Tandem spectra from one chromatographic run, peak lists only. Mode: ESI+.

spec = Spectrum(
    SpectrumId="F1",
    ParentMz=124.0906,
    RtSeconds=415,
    ms2=[(107.0603,999),(113.9641,949)]
)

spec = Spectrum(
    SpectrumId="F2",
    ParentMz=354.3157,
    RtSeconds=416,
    ms2=[(81.0165,244),(85.0439,200),(86.0974,230),(117.0704,437),(121.0713,511),(132.0901,215),(143.0894,259),(264.2653,237),(265.2654,244),(275.0085,244),(312.9756,237),(314.2906,289),(331.3001,999),(332.3049,540)]
)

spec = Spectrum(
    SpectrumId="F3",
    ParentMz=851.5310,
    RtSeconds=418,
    ms2=[(133.9688,99),(140.0739,103),(183.0698,113),(184.0719,120),(200.9178,86),(323.8795,99),(335.0967,120),(369.3559,79),(423.9103,86),(611.3446,123),(613.5809,103),(672.6213,103),(847.5716,106),(851.5344,999)]
)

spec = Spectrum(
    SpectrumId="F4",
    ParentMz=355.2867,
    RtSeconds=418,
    ms2=[(87.0275,55),(95.0156,71),(99.0598,53),(117.0754,60),(139.0874,53),(159.0166,79),(184.0749,75),(185.0755,57),(230.1450,64),(311.2755,62),(331.3103,306),(332.3027,132),(353.1961,66),(355.2824,999)]
)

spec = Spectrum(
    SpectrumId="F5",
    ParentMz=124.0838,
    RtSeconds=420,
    ms2=[(83.0589,32),(107.0588,26),(108.0472,26),(124.0865,999)]
)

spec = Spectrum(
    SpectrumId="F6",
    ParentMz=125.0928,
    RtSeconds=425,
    ms2=[(83.0618,480),(83.0857,244),(125.0888,999)]
)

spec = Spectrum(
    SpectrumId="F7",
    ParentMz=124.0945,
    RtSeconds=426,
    ms2=[(121.0993,999)]
)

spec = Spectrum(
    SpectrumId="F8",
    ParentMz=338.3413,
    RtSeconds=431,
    ms2=[(86.0585,121),(95.0843,146),(114.0892,182),(121.1039,141),(125.1365,201),(137.1288,124),(184.0712,91),(198.1841,163),(223.0938,149),(247.1447,116),(319.8426,119),(321.3138,229),(322.3275,80),(338.3404,999)]
)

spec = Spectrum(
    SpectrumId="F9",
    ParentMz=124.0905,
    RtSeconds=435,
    ms2=[(81.0701,545),(83.0588,999),(107.0611,454)]
)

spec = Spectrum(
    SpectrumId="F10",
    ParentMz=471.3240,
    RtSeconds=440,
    ms2=[(144.9404,63),(196.9738,79),(208.1245,70),(214.9595,139),(232.7862,73),(289.2244,54),(329.1312,73),(353.2575,73),(399.1389,76),(434.4260,57),(452.4124,82),(469.1788,57),(469.3350,107),(471.3271,999)]
)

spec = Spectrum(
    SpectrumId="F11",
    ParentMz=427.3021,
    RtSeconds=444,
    ms2=[(76.0208,45),(177.0889,57),(230.1854,47),(284.8236,61),(324.3324,50),(359.0450,52),(359.2133,42),(365.1667,54),(408.4193,52),(425.0224,40),(425.0999,45),(427.3028,999)]
)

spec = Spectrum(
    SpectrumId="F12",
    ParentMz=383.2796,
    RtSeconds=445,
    ms2=[(80.9460,66),(97.1017,115),(131.0246,72),(189.1269,87),(204.0734,60),(264.0698,57),(315.2288,85),(344.8175,69),(347.2644,91),(358.2798,72),(363.2464,63),(365.2975,91),(381.1838,63),(383.2828,999)]
)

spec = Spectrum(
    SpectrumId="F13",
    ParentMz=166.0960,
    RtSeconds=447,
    ms2=[(124.0546,87),(124.0872,495),(125.0677,72),(125.0887,263),(142.9781,42),(149.0721,82),(166.0965,999)]
)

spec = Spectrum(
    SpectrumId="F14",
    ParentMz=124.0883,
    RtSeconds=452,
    ms2=[(123.0666,39),(123.0908,127),(123.8697,26),(124.0870,999)]
)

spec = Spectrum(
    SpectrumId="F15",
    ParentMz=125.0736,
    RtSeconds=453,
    ms2=[(76.2625,999),(80.3018,565)]
)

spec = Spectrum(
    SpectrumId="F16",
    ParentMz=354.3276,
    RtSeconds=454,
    ms2=[(77.0049,120),(99.0616,95),(101.0473,67),(107.0534,106),(113.0774,100),(127.0934,120),(147.0853,67),(161.1013,82),(184.0747,227),(313.2885,246),(314.2938,116),(315.7589,73),(331.3034,999),(332.3078,355)]
)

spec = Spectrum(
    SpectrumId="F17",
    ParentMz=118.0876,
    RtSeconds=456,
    ms2=[(96.5173,105),(118.0850,999)]
)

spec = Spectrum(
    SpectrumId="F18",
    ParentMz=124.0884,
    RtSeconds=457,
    ms2=[(107.0561,23),(124.0860,999)]
)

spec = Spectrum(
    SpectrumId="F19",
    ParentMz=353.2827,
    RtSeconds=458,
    ms2=[(77.0052,210),(95.0141,157),(107.0544,100),(111.1149,187),(115.0599,100),(121.0664,200),(147.0810,194),(313.2929,277),(327.2052,110),(331.2997,999),(332.2773,184),(332.3034,117),(333.3041,107),(349.3158,190)]
)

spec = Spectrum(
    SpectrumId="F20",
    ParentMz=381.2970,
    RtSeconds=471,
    ms2=[(127.1203,97),(135.1053,72),(147.0623,84),(246.8422,46),(265.0952,51),(320.1505,46),(320.3328,46),(334.1671,82),(336.3321,61),(338.3430,82),(340.3215,49),(369.7853,92),(379.2282,51),(381.3002,999)]
)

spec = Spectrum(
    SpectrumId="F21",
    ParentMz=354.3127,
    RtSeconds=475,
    ms2=[(75.0253,137),(77.0051,118),(99.0602,85),(117.0745,141),(131.0863,183),(184.0667,77),(225.1836,87),(313.2921,366),(315.3164,78),(329.2812,78),(331.2987,999),(333.3099,151),(349.3090,108),(354.3165,634)]
)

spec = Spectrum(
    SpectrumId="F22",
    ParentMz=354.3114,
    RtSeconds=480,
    ms2=[(103.0726,76),(113.0766,201),(118.0700,70),(147.0837,76),(184.0702,127),(211.0973,72),(264.2644,82),(276.2560,95),(296.2800,114),(313.2903,287),(331.3010,999),(332.3082,315),(349.3106,95),(352.3297,89)]
)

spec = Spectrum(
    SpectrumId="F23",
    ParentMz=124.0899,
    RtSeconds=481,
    ms2=[(107.0617,999)]
)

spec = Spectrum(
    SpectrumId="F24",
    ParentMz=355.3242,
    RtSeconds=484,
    ms2=[(77.0050,145),(83.0819,75),(95.0150,132),(99.0607,98),(113.0788,80),(117.0730,117),(147.0824,82),(311.2765,72),(313.2935,475),(314.3018,85),(331.3035,999),(332.3035,300),(333.3048,72),(349.3117,100)]
)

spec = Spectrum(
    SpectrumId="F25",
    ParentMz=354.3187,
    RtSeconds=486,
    ms2=[(81.0695,95),(85.1022,88),(107.0536,123),(117.0729,167),(129.0749,86),(147.0862,209),(184.0735,128),(313.2912,270),(314.2919,195),(331.3028,604),(331.3604,114),(332.3084,365),(349.3164,123),(354.3200,999)]
)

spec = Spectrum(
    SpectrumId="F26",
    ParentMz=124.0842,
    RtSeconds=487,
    ms2=[(82.0636,20),(83.0600,42),(124.0871,999)]
)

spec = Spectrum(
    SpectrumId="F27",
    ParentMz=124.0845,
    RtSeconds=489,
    ms2=[(83.0590,24),(84.0776,21),(124.0854,999)]
)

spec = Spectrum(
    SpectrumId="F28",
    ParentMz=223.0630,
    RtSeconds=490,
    ms2=[(91.0519,173),(95.0592,140),(95.0842,186),(98.0970,186),(163.0436,193),(180.9846,200),(191.0042,280),(196.9724,180),(205.1927,280),(207.0289,346),(208.0299,300),(209.0174,320),(210.0130,293),(223.0657,999)]
)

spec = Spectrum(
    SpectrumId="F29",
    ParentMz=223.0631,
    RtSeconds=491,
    ms2=[(119.0487,200),(135.9658,173),(136.9835,186),(137.9615,200),(152.9572,173),(155.9728,186),(156.9826,186),(176.9850,173),(191.0008,500),(200.9571,186),(207.0310,586),(208.0439,273),(211.0136,186),(223.0659,999)]
)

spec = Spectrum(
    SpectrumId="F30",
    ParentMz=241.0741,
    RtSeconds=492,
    ms2=[(113.1283,472),(127.1117,999),(132.1022,749),(155.9683,777),(168.0393,555),(177.1049,527),(195.1446,888),(219.8933,555),(225.0389,777)]
)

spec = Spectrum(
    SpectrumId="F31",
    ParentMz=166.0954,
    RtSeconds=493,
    ms2=[(83.0583,66),(84.0427,112),(97.0356,75),(124.0864,560),(125.0692,69),(126.0723,89),(142.9631,82),(143.9662,59),(147.0476,48),(166.0969,999)]
)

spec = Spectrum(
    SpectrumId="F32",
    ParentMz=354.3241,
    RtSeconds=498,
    ms2=[(95.0179,107),(99.0619,113),(131.0907,173),(147.0830,159),(154.0874,50),(218.9199,54),(269.2213,56),(295.2853,94),(313.2943,514),(331.3026,999),(332.3119,123),(333.2953,60),(336.3202,50),(349.3234,84)]
)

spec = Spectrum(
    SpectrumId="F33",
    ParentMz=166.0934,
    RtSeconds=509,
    ms2=[(83.0618,172),(107.0816,55),(124.0866,999),(125.0709,109),(148.0891,92),(148.1105,103),(151.0128,100),(153.9635,80),(166.0958,936)]
)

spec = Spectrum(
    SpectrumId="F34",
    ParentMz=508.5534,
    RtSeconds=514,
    ms2=[(109.0780,104),(117.0945,93),(123.1161,51),(125.0178,42),(131.0855,47),(133.0817,47),(177.1430,47),(178.0874,44),(199.1080,49),(284.2891,47),(351.1954,64),(505.4663,74),(506.5746,45),(508.5472,999)]
)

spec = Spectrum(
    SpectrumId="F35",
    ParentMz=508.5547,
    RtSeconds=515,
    ms2=[(89.0611,34),(99.0441,42),(108.0847,63),(109.0743,72),(176.9935,40),(255.1943,39),(256.2514,46),(284.3048,40),(371.8148,35),(504.9776,35),(505.3360,45),(505.4738,58),(506.4701,79),(508.5472,999)]
)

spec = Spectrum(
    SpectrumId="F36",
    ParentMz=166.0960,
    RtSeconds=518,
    ms2=[(85.0394,53),(124.0867,679),(125.0823,111),(138.0847,76),(148.0873,102),(166.0977,999)]
)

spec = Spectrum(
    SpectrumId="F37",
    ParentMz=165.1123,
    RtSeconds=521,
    ms2=[(83.0588,250),(84.0433,257),(124.0859,999),(125.0774,220),(126.0761,198),(135.0843,140),(149.0892,176),(165.1095,992)]
)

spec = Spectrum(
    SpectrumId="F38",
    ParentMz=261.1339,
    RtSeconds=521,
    ms2=[(87.0437,628),(121.0677,856),(179.9862,485),(203.8840,999)]
)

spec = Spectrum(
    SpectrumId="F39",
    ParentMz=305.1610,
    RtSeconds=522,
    ms2=[(165.1615,46),(212.2362,110),(242.0602,41),(303.1410,46),(305.1593,999)]
)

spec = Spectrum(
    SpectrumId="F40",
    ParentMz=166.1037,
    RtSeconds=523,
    ms2=[(83.0589,72),(84.0531,68),(113.0691,58),(124.0872,999),(125.0737,39),(126.0709,63),(148.0880,53),(149.0700,58)]
)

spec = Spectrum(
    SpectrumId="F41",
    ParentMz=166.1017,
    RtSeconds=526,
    ms2=[(83.0592,51),(84.0409,57),(124.0863,999),(125.0834,54),(148.0821,56)]
)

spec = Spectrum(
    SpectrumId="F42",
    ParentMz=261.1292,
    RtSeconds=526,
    ms2=[(115.0499,49),(132.0700,92),(163.0926,83),(175.1913,49),(201.0809,45),(251.8858,41),(259.2793,45),(261.1306,999)]
)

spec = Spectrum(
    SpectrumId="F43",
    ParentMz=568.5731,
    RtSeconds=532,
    ms2=[(108.0851,189),(117.0921,173),(247.8307,157),(264.2726,470),(281.2964,367),(282.2818,723),(283.2717,178),(300.2881,324),(307.1902,184),(310.3055,572),(565.4697,205),(565.5642,475),(566.5408,254),(568.5685,999)]
)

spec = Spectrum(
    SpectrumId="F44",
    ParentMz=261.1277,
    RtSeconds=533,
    ms2=[(146.0591,65),(164.0813,68),(173.0895,65),(175.0656,150),(189.0784,48),(261.1297,999)]
)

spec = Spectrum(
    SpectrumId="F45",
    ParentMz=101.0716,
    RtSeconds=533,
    ms2=[(79.1021,51),(101.0702,999)]
)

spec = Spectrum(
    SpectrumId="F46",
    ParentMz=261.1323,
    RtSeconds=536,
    ms2=[(208.0900,40),(220.0633,80),(221.1038,31),(230.0858,51),(244.1646,55),(259.1167,55),(261.1295,999)]
)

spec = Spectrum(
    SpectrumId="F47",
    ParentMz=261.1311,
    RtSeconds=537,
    ms2=[(175.0613,67),(189.0435,52),(216.1235,58),(242.9260,128),(244.1643,107),(259.1823,70),(261.1296,999)]
)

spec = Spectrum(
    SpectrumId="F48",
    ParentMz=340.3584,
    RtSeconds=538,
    ms2=[(83.0824,54),(109.1016,54),(127.1083,56),(135.1147,71),(139.1376,52),(163.0800,63),(167.1838,57),(180.1815,56),(185.1317,64),(219.1350,54),(321.3124,71),(324.3377,63),(338.3388,318),(340.3601,999)]
)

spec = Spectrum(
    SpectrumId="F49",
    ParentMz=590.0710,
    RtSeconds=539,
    ms2=[(117.0907,173),(138.0574,138),(175.1297,173),(233.1725,100),(273.1173,111),(287.1472,97),(309.2283,100),(310.3149,214),(356.0731,111),(514.4428,104),(544.4529,97),(587.5328,107),(588.3795,114),(590.0673,999)]
)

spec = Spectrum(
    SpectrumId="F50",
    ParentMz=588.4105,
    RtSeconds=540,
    ms2=[(88.0732,375),(117.0914,350),(124.0882,787),(186.1218,400),(229.8888,400),(233.1732,387),(245.9325,375),(250.8578,362),(330.1785,387),(380.7529,624),(447.2815,362),(558.2505,462),(585.5775,999),(586.5273,387)]
)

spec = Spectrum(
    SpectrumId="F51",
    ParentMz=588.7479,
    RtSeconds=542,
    ms2=[(117.0926,613),(175.1334,719),(244.1650,491),(310.3055,491),(312.2894,789),(322.7180,473),(331.2310,999),(415.2764,543),(475.1788,806),(526.3565,579),(578.3057,754),(585.5849,999),(586.0460,631),(588.7433,491)]
)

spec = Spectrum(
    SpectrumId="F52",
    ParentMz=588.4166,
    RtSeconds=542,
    ms2=[(124.0902,692),(175.1467,525),(176.1345,999),(186.1240,525),(190.8973,538),(196.1652,525),(203.1370,448),(233.1726,512),(310.3122,909),(313.2779,448),(341.3071,474),(507.3321,500),(531.1969,461),(585.5652,461)]
)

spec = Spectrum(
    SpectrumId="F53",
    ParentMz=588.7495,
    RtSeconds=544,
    ms2=[(138.1626,392),(138.9944,379),(186.1237,999),(233.1678,379),(244.1696,379),(267.1710,468),(274.1910,392),(310.3212,683),(312.2997,455),(425.3260,430),(447.2921,607),(508.5446,443),(571.5662,392),(586.5529,582)]
)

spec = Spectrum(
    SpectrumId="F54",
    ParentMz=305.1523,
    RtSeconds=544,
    ms2=[(91.0478,999),(92.0537,515),(174.0984,575),(217.1458,696),(243.0182,938),(245.1568,726),(289.2769,969)]
)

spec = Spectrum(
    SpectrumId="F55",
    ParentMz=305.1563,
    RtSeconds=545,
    ms2=[(82.9464,100),(157.9680,58),(213.2421,76),(287.1082,58),(303.1308,88),(303.3152,70),(305.1568,999)]
)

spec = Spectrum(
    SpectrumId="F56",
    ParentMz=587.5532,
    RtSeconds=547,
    ms2=[(151.1190,90),(175.1358,218),(197.0955,87),(256.2716,100),(269.9968,84),(286.8631,151),(306.2082,93),(311.3045,109),(531.2501,222),(557.9941,87),(580.2266,93),(584.5548,125),(586.0519,148),(587.5493,999)]
)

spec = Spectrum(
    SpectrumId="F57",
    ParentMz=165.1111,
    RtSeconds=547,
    ms2=[(84.0411,58),(124.0877,999),(125.0721,44),(147.0942,55),(149.0682,66),(165.1126,257)]
)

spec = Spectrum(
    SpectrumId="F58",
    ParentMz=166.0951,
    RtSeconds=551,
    ms2=[(123.9901,20),(124.0864,526),(125.0822,36),(148.0839,19),(152.0933,24),(166.0963,999)]
)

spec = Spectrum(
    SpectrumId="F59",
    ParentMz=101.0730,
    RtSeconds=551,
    ms2=[(100.0757,381),(101.0694,999)]
)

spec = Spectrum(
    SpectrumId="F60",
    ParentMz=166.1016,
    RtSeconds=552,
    ms2=[(83.0609,36),(85.0379,25),(107.0164,40),(109.0839,25),(124.0868,780),(125.0703,110),(126.0591,37),(126.0983,30),(127.0497,37),(137.1046,26),(148.0806,25),(166.0977,999)]
)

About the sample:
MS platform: maXis
Study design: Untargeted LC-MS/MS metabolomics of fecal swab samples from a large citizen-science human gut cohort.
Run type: blank
Project: AmericanGut3K dataset
